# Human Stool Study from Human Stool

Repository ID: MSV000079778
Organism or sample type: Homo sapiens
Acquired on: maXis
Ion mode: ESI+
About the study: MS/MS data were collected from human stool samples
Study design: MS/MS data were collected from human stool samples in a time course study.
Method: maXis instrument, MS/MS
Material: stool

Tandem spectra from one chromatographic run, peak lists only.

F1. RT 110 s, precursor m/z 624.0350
# peak_mz	height %
622.029	100
540.007	12
477.991	7
558.015	5
455.988	5
393.972	4
475.994	4
541.009	3
413.977	3
624.032	3
331.952	2
269.933	2
415.971	2
274.937	1
353.956	1
352.941	1
351.959	1
333.945	1
245.937	1
290.924	1
329.958	1
391.973	1

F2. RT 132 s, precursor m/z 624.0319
# peak_mz	height %
622.029	100
540.005	15
558.014	7
393.971	6
477.989	6
331.955	4
413.977	4
475.996	4
624.035	4
455.986	3
415.974	3
457.981	2
287.947	2
351.958	2
289.942	2
371.971	1
391.975	1
541.010	1
290.927	1
269.936	1
291.935	1
329.955	1
373.965	1
494.003	1
309.952	1
456.987	1
435.976	1
353.956	1

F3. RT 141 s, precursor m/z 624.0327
# peak_mz	height %
622.029	100
540.005	11
477.990	5
558.016	5
475.996	4
393.971	3
455.987	3
624.034	3
413.977	3
415.970	2
541.014	2
457.984	2
331.956	2
478.991	2
125.991	2
351.961	1
333.946	1
352.950	1
289.940	1
373.966	1
290.925	1
353.955	1

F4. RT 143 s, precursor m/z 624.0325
# peak_mz	height %
622.029	100
540.005	17
477.990	6
455.987	5
558.016	4
413.978	4
475.994	3
624.036	3
393.967	3
331.954	3
415.974	2
351.960	2
541.008	2
125.992	2
373.957	1
269.937	1
245.939	1
354.942	1
267.943	1
329.961	1
352.943	1
353.951	1

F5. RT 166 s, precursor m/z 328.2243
# peak_mz	height %
215.140	100
229.158	52
120.080	46
129.099	37
169.134	28
211.023	22
168.946	18
172.867	18
171.061	18
212.072	18
113.994	17
187.113	17
138.074	16
219.088	16
225.152	16
217.141	16
307.085	16
145.060	16
198.133	16
208.911	16
220.021	16
257.090	16
138.044	16
167.042	16
326.179	16
163.084	15
103.056	15
245.903	15

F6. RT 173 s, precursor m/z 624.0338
# peak_mz	height %
622.030	100
540.004	15
477.991	8
558.015	5
475.992	5
455.987	5
393.969	4
289.944	3
415.971	3
624.031	3
413.978	3
331.952	3
541.007	2
351.960	2
353.952	2
457.982	2
291.938	2
329.961	2
559.020	1
248.978	1
395.970	1
478.991	1
287.944	1

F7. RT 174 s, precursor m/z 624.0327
# peak_mz	height %
622.029	100
540.005	15
477.987	6
558.018	5
393.970	4
455.982	3
624.031	3
415.969	3
475.992	2
541.010	2
413.977	2
351.959	2
289.944	2
125.992	2
290.927	2
331.953	1
269.939	1
373.962	1
457.983	1
559.021	1
602.025	1
291.934	1
287.945	1
329.958	1
352.946	1

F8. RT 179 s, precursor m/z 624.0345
# peak_mz	height %
622.029	100
540.008	16
477.988	5
475.993	5
558.015	5
393.971	4
331.952	3
413.976	3
455.989	3
624.030	3
415.970	3
541.007	3
289.941	2
353.953	2
125.993	1
245.934	1
391.979	1
351.961	1
287.949	1
290.924	1
311.945	1
478.977	1

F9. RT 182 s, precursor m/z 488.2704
# peak_mz	height %
143.118	100
171.111	41
189.123	39
132.102	37
254.149	33
313.209	24
318.167	22
159.075	18
300.150	17
282.141	16
169.059	15
301.154	14
144.123	13
386.737	13
129.099	13
210.059	13
141.066	13
350.906	13
188.999	12
464.014	12
184.107	12
307.785	12
403.170	12
407.885	12
102.076	11
131.090	11
92.060	11
101.068	11

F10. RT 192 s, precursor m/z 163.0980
# peak_mz	height %
160.072	100
117.056	71
146.059	55
145.052	48
159.070	24
130.061	22
161.077	17
118.059	15
158.058	15
144.040	14
115.054	12
147.064	11
133.041	11
75.110	10
119.060	10
94.087	10
156.091	10
122.072	10
94.064	9
153.019	9
100.852	9
89.039	8
106.062	8
132.050	8
159.030	8
108.081	7
148.073	7

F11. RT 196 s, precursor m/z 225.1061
# peak_mz	height %
181.076	100
199.086	70
154.064	36
179.060	8
182.079	8
180.065	8
209.072	6
127.058	4
155.064	4
181.109	3
152.116	3
87.023	3
140.072	3
119.052	3
186.915	3
207.131	3
164.045	3
161.969	3
119.080	3
153.057	3
93.074	2
166.052	2
184.969	2
201.867	2
116.987	2
72.945	2
126.044	2
117.060	2

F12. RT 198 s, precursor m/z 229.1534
# peak_mz	height %
181.076	100
154.064	63
199.087	55
182.077	40
155.065	24
200.088	18
227.084	12
209.073	12
128.964	10
144.962	9
110.054	9
210.067	9
131.070	8
152.946	8
172.077	8
181.926	8
183.085	8
124.072	8
171.027	8
223.098	8
115.959	7
211.039	7
113.963	7
207.079	7
146.056	7
159.100	7
136.075	7
179.063	7

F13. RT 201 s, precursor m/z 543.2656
# peak_mz	height %
279.133	100
110.071	43
439.157	34
336.201	24
195.086	20
280.136	19
324.128	15
510.198	12
294.152	10
220.110	8
279.184	7
393.222	7
494.281	7
171.145	7
520.218	7
538.230	7
171.110	6
136.074	6
373.139	6
440.159	6
196.091	6
365.187	6
166.059	6
227.105	6
322.145	6
95.060	5
223.082	5
278.130	5

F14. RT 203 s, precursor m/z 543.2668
# peak_mz	height %
279.133	100
110.071	34
439.157	33
336.203	23
280.136	22
324.130	12
510.194	12
167.095	11
195.089	11
440.148	10
522.263	10
306.121	9
237.135	9
302.099	8
482.204	8
337.207	8
281.135	8
294.159	7
199.141	7
421.154	7
182.083	7
483.203	6
318.193	6
322.152	6
101.068	6
296.141	6
373.136	6
292.216	5

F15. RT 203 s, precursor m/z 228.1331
# peak_mz	height %
181.075	100
199.087	49
154.065	34
179.056	16
155.064	15
200.088	13
182.086	13
189.911	13
156.036	12
203.147	12
181.948	12
174.912	11
135.041	11
203.885	11
99.992	11
117.058	10
180.063	10
190.091	10
108.997	10
135.953	10
160.078	10
153.027	10
174.978	10
106.887	9
158.970	9
110.075	9
124.904	9
188.926	9

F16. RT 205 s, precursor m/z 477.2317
# peak_mz	height %
477.231	100
249.127	14
132.083	13
136.075	13
215.133	12
234.138	11
352.229	11
229.151	10
159.114	10
259.073	9
304.669	9
201.138	9
243.050	8
384.661	8
218.141	8
182.987	8
190.091	8
203.100	8
272.104	8
284.110	8
412.297	8
431.217	8
170.093	8
214.122	8
144.042	8
181.099	8
250.724	8
337.999	8

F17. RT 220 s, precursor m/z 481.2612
# peak_mz	height %
481.258	100
120.081	12
358.983	9
136.078	8
340.970	8
376.962	8
159.108	8
270.163	7
378.993	7
187.112	7
269.157	6
360.985	6
257.122	6
374.956	5
233.990	5
199.114	5
247.123	5
96.103	5
178.144	5
447.688	5
281.117	5
419.122	5
111.951	5
228.135	5
338.154	5
178.078	5
204.064	5
228.012	5

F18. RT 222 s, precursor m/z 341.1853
# peak_mz	height %
341.188	100
185.165	39
229.152	39
120.080	23
323.171	19
197.073	18
129.101	17
230.156	15
239.114	15
298.148	15
138.064	14
197.094	14
163.085	14
240.115	13
231.069	13
136.110	13
202.084	12
206.082	11
267.124	11
195.142	11
308.047	11
243.109	11
124.081	10
264.091	10
95.075	10
107.069	10
129.039	10
96.013	10

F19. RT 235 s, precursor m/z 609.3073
# peak_mz	height %
609.309	100
389.114	4
363.016	4
304.908	4
402.256	4
129.104	4
359.138	3
196.141	3
373.250	3
133.057	3
136.074	3
264.136	3
356.146	3
219.149	3
377.235	3
510.691	3
138.159	3
279.128	3
352.110	3
422.098	3
520.077	3
415.233	3
416.473	3
476.267	3
476.727	3
567.200	3
214.117	3
437.135	3

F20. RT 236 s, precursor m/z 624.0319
# peak_mz	height %
622.028	100
540.005	16
477.988	6
558.014	4
393.970	4
455.988	4
475.994	3
624.032	2
413.974	2
541.008	2
415.970	2
267.940	2
289.941	1
331.953	1
125.990	1
351.961	1
353.950	1
395.961	1
332.932	1
411.977	1
457.990	1
416.967	1
349.962	1
478.977	1

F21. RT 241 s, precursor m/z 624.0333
# peak_mz	height %
622.029	100
540.006	15
477.987	4
475.990	3
558.016	3
455.985	3
624.037	3
478.990	2
351.959	2
415.972	2
541.013	2
353.959	1
413.978	1
393.971	1
457.978	1
542.004	1
289.946	1
311.943	1

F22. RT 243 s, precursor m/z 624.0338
# peak_mz	height %
622.029	100
540.005	13
477.989	6
475.990	5
558.015	4
413.979	4
455.988	4
624.034	4
393.973	3
331.955	2
415.968	2
329.960	2
353.956	1
287.948	1
289.940	1
309.951	1
541.008	1
290.927	1
416.967	1
373.961	1
333.955	1
496.010	1
351.960	1
248.981	1
395.965	1
269.937	1

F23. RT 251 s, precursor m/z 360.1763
# peak_mz	height %
360.176	100
129.102	94
199.182	94
347.163	63
277.098	61
336.165	59
278.113	57
287.143	57
197.079	55
260.151	55
338.964	55
205.039	54
167.114	53
125.115	53
200.136	51
111.041	51
119.039	51
226.078	50
237.139	50
357.092	50
96.042	49
246.193	49
102.076	48
163.081	46
358.171	46
131.088	45
339.081	45
131.120	44

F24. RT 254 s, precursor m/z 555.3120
# peak_mz	height %
229.153	100
227.175	28
199.181	23
227.098	15
284.132	14
217.117	14
231.120	13
120.080	12
200.139	12
356.162	12
330.227	11
230.155	10
511.263	9
464.172	9
457.507	9
199.058	9
461.103	9
327.164	8
289.019	8
382.034	8
218.067	8
467.141	8
129.104	8
199.102	8
243.124	8
327.190	8
346.097	8
156.088	8

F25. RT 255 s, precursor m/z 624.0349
# peak_mz	height %
622.030	100
540.006	13
477.990	6
558.016	5
393.969	4
475.995	4
413.976	3
624.032	3
455.984	3
331.954	2
415.972	2
541.009	2
309.952	2
267.936	2
478.984	2
289.940	2
287.949	1
274.933	1
476.985	1
457.986	1
288.925	1
285.947	1
125.990	1
559.014	1
395.966	1

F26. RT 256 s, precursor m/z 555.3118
# peak_mz	height %
229.154	100
227.177	26
217.118	23
199.180	22
231.166	15
330.197	15
412.186	14
184.155	13
489.185	13
230.159	12
402.193	11
541.260	11
542.259	11
127.106	11
230.115	11
213.149	10
217.143	10
229.117	10
234.143	10
454.951	10
151.038	10
258.141	10
200.124	9
378.161	9
468.254	9
182.090	9
432.241	9
171.112	9

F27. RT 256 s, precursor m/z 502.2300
# peak_mz	height %
229.153	100
167.079	41
309.146	34
256.074	28
215.134	23
110.072	21
229.066	20
274.087	19
254.149	18
310.145	18
382.065	18
160.046	17
211.155	17
428.098	17
500.258	16
148.078	16
197.126	16
361.258	16
170.173	16
427.148	16
180.036	16
173.121	15
139.084	15
291.172	15
303.996	15
110.021	15
307.168	15
246.211	14

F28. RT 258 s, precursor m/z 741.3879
# peak_mz	height %
741.387	100
126.947	4
385.893	4
595.164	4
177.108	4
712.640	4
182.084	4
528.958	4
347.352	4
366.145	3
366.925	3
493.229	3
248.124	3
125.057	3
449.469	3
466.668	3
522.968	3
654.702	3
309.164	3
465.205	3
550.159	3
268.170	3
387.101	3
314.193	3
478.743	3
652.441	3
280.176	3
335.168	3

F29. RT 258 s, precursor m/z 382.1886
# peak_mz	height %
382.193	100
120.080	93
121.082	41
331.221	40
313.146	38
305.151	34
348.946	34
313.203	34
231.026	31
247.942	31
131.038	29
205.121	29
175.133	29
54.965	28
189.101	28
132.007	28
135.078	28
333.827	27
171.110	26
185.116	26
245.127	26
293.099	26
260.130	26
216.103	26
307.093	26
183.073	25
267.715	25
98.000	25

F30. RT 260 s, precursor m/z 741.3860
# peak_mz	height %
741.385	100
502.143	10
125.060	8
589.253	8
682.278	8
183.058	8
558.969	8
157.093	8
495.404	8
209.173	8
287.062	8
457.248	8
560.150	8
573.019	8
243.081	8
252.158	8
189.081	7
299.136	7
557.772	7
197.088	7
371.148	7
443.366	7
187.100	7
261.099	7
270.052	7
592.539	7
726.482	7
132.091	7

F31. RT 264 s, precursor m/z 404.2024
# peak_mz	height %
404.198	100
149.057	23
233.072	21
257.182	20
163.020	20
130.064	19
140.043	19
219.075	19
341.196	19
331.176	18
260.104	18
239.130	18
305.154	18
217.068	18
346.075	18
225.053	17
379.675	17
250.085	17
391.200	16
97.130	16
396.018	16
119.908	15
154.051	15
169.132	15
248.133	15
142.978	15
221.104	15
266.142	15

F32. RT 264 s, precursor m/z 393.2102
# peak_mz	height %
190.087	100
351.170	70
118.066	18
164.075	16
144.079	11
136.077	10
120.083	10
130.066	10
393.205	10
327.166	10
391.193	9
349.182	9
240.133	9
131.072	8
347.177	8
172.074	8
311.171	7
304.201	7
175.075	7
241.129	7
165.054	7
167.158	7
156.071	6
375.198	6
258.050	6
303.141	6
249.921	6
283.132	6

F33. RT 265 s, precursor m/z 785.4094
# peak_mz	height %
785.416	100
407.167	13
708.962	9
451.097	9
373.223	9
380.179	9
506.325	9
650.721	9
578.776	8
271.111	8
535.295	8
624.303	8
159.070	8
545.071	8
377.038	8
540.094	8
608.540	8
312.111	8
149.054	8
449.241	8
680.763	8
245.186	7
631.375	7
158.119	7
534.091	7
608.177	7
673.274	7
429.180	7

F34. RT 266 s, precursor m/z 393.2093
# peak_mz	height %
351.169	100
190.086	84
162.090	18
327.162	17
164.072	17
118.065	16
309.152	14
303.178	14
329.180	14
275.047	13
393.206	12
243.127	12
295.137	12
139.029	12
175.873	11
258.120	11
372.183	11
198.139	11
306.076	11
352.168	11
120.085	11
194.136	11
183.030	10
232.091	10
248.115	10
209.006	10
311.166	10
91.056	10

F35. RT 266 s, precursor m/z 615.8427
# peak_mz	height %
229.153	100
159.077	47
131.083	45
226.155	41
373.169	32
286.136	31
493.290	29
199.106	28
237.141	26
350.215	25
361.183	24
155.076	24
448.989	22
325.225	22
398.173	22
185.094	20
494.184	20
560.339	19
355.651	19
543.379	19
271.075	18
376.224	18
444.299	18
228.134	17
355.167	17
202.078	17
513.294	17
534.735	17

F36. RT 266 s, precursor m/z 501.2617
# peak_mz	height %
501.255	100
498.749	68
217.099	35
137.064	29
349.179	28
498.250	27
243.117	23
393.200	22
293.102	21
499.228	21
144.077	20
195.081	20
196.103	20
136.076	19
139.050	19
351.124	19
437.248	18
318.180	18
358.818	18
254.099	17
286.077	17
289.208	17
357.148	17
305.367	16
226.110	16
118.067	16
299.139	16
230.076	15

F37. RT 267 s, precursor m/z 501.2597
# peak_mz	height %
501.260	100
498.755	39
498.254	36
133.085	20
173.127	20
165.021	19
229.156	19
476.734	19
362.162	18
474.806	18
245.078	17
136.918	17
243.124	16
349.179	16
381.158	15
269.138	15
362.715	15
370.249	15
175.062	15
186.087	15
405.216	15
210.119	14
260.986	14
299.159	14
471.270	14
69.094	14
180.044	14
193.049	14

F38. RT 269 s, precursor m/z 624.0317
# peak_mz	height %
622.029	100
540.007	19
558.018	8
477.990	5
393.969	4
455.990	4
475.996	3
541.011	3
415.972	2
624.032	2
413.974	2
331.951	2
125.992	2
351.959	2
289.943	1
329.952	1
373.977	1
267.938	1
291.938	1
353.953	1
391.975	1
333.952	1
290.926	1
269.930	1
285.947	1
478.979	1
311.948	1

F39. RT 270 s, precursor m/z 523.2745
# peak_mz	height %
523.274	100
133.085	41
393.205	37
520.264	35
199.091	28
520.772	27
215.134	25
504.247	23
242.130	18
113.056	18
417.244	17
262.105	17
263.083	16
217.107	16
263.152	16
349.194	16
379.664	16
177.085	15
261.134	15
410.097	15
512.264	15
155.064	15
186.076	15
521.265	14
229.157	14
244.139	14
384.860	14
397.174	14

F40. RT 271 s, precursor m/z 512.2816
# peak_mz	height %
229.154	100
349.182	52
171.112	32
390.700	24
185.122	23
157.134	19
241.103	18
120.082	17
212.095	17
230.161	17
393.208	17
371.161	15
275.090	15
397.233	15
143.117	15
307.183	14
146.060	14
334.158	14
345.151	14
337.210	13
110.071	13
210.151	13
233.086	13
306.695	13
456.165	13
172.123	13
420.083	13
175.133	12

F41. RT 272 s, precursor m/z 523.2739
# peak_mz	height %
523.276	100
520.767	51
521.272	34
199.179	19
217.105	17
120.083	16
349.184	15
157.081	15
305.148	14
509.219	14
437.240	13
520.262	13
347.156	13
226.161	12
438.232	12
470.123	12
271.102	12
393.206	12
147.069	12
160.052	12
254.052	12
255.141	12
489.208	12
234.122	11
129.097	11
213.104	11
221.114	11
291.879	11

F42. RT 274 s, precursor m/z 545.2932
# peak_mz	height %
136.075	100
542.273	89
169.070	54
498.257	54
133.084	51
140.081	46
197.119	46
201.119	43
305.160	43
217.112	42
349.190	42
187.139	39
480.314	38
234.072	38
142.048	37
279.169	36
91.050	36
385.242	35
508.743	35
240.150	34
500.131	34
203.085	34
331.015	34
179.064	32
213.170	31
121.086	31
130.104	31
153.083	31

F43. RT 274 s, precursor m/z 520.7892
# peak_mz	height %
133.083	100
339.219	85
477.225	82
217.099	81
177.108	77
498.259	77
155.064	68
439.227	66
437.228	65
519.275	65
199.183	64
341.239	63
394.204	63
251.086	61
349.183	59
215.133	56
387.054	56
386.188	56
305.164	54
369.970	53
107.088	52
95.947	51
156.141	50
125.069	50
378.069	50
172.082	48
208.062	47
260.072	47

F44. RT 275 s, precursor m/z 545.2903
# peak_mz	height %
545.284	100
542.277	37
542.780	29
177.113	20
433.201	18
261.130	16
520.269	15
175.098	14
543.286	14
543.777	13
157.137	13
226.146	13
133.084	13
437.230	13
229.086	11
243.126	11
305.156	11
349.181	11
119.052	11
111.045	11
393.212	11
521.242	10
126.091	10
520.766	10
457.975	10
134.095	9
187.143	9
139.092	9

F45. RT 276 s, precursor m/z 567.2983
# peak_mz	height %
567.294	100
120.081	22
565.288	19
564.292	17
564.787	16
407.164	16
228.137	16
511.257	16
344.048	15
437.225	15
245.084	15
504.186	15
291.082	14
319.209	14
339.125	14
66.935	13
122.063	13
440.120	13
537.234	13
248.128	12
289.022	12
297.194	12
436.753	12
346.104	12
426.278	12
276.126	11
299.136	11
490.267	11

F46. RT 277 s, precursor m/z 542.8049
# peak_mz	height %
261.131	100
133.085	77
305.157	71
136.074	70
349.183	61
393.211	60
111.043	53
520.762	53
217.106	53
189.041	52
99.044	49
155.070	46
520.266	45
230.159	44
243.129	40
477.221	37
437.234	36
166.092	35
187.148	35
197.122	35
262.125	34
526.284	34
229.154	33
319.044	32
525.282	32
277.095	31
195.121	30
452.153	30

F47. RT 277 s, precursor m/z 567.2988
# peak_mz	height %
567.300	100
133.083	32
564.795	17
341.144	16
243.025	14
177.105	14
349.184	13
151.095	12
229.151	11
123.080	11
145.096	10
277.150	10
446.788	10
215.141	10
140.097	10
477.239	9
195.151	9
542.707	9
332.891	9
387.137	9
503.252	9
130.066	9
141.094	9
242.158	9
304.856	9
330.407	9
352.132	9
394.236	9

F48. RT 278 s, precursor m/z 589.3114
# peak_mz	height %
589.310	100
587.306	21
586.806	20
586.307	19
229.154	17
393.208	15
542.267	14
277.088	13
339.052	13
330.194	12
394.225	11
120.078	10
137.990	10
263.134	10
155.072	10
429.085	10
478.160	10
233.157	10
297.008	9
484.729	9
585.765	9
243.134	9
262.121	9
305.157	9
389.243	9
341.060	9
242.156	8
481.264	8

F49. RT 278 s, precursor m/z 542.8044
# peak_mz	height %
133.085	100
393.210	81
520.265	77
215.136	75
437.242	70
120.078	65
177.110	63
233.165	58
300.144	54
349.181	52
503.238	51
413.650	50
243.121	48
467.239	47
521.259	47
59.942	46
401.722	45
233.069	45
305.156	45
321.125	45
438.243	44
299.094	44
358.092	43
102.072	42
525.284	42
314.200	41
389.071	41
277.092	40

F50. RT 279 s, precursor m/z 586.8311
# peak_mz	height %
261.130	100
305.159	82
393.208	74
349.180	61
229.156	60
564.291	50
265.145	49
497.299	48
437.238	46
565.277	42
482.259	40
481.263	39
133.085	38
428.847	38
526.785	38
129.052	38
217.100	37
208.096	37
373.941	37
421.812	37
438.258	37
159.093	36
138.051	36
141.061	36
405.108	36
410.181	36
199.142	35
126.064	34

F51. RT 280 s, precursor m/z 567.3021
# peak_mz	height %
567.300	100
564.794	39
133.087	23
564.289	21
393.209	18
565.298	14
481.270	13
305.157	10
349.180	10
217.105	9
437.231	8
261.129	8
137.058	8
542.278	8
233.069	7
177.115	7
131.070	7
155.070	7
360.250	7
95.044	6
189.040	6
549.296	6
291.077	5
565.785	5
253.112	5
318.166	5
299.139	5
331.190	5
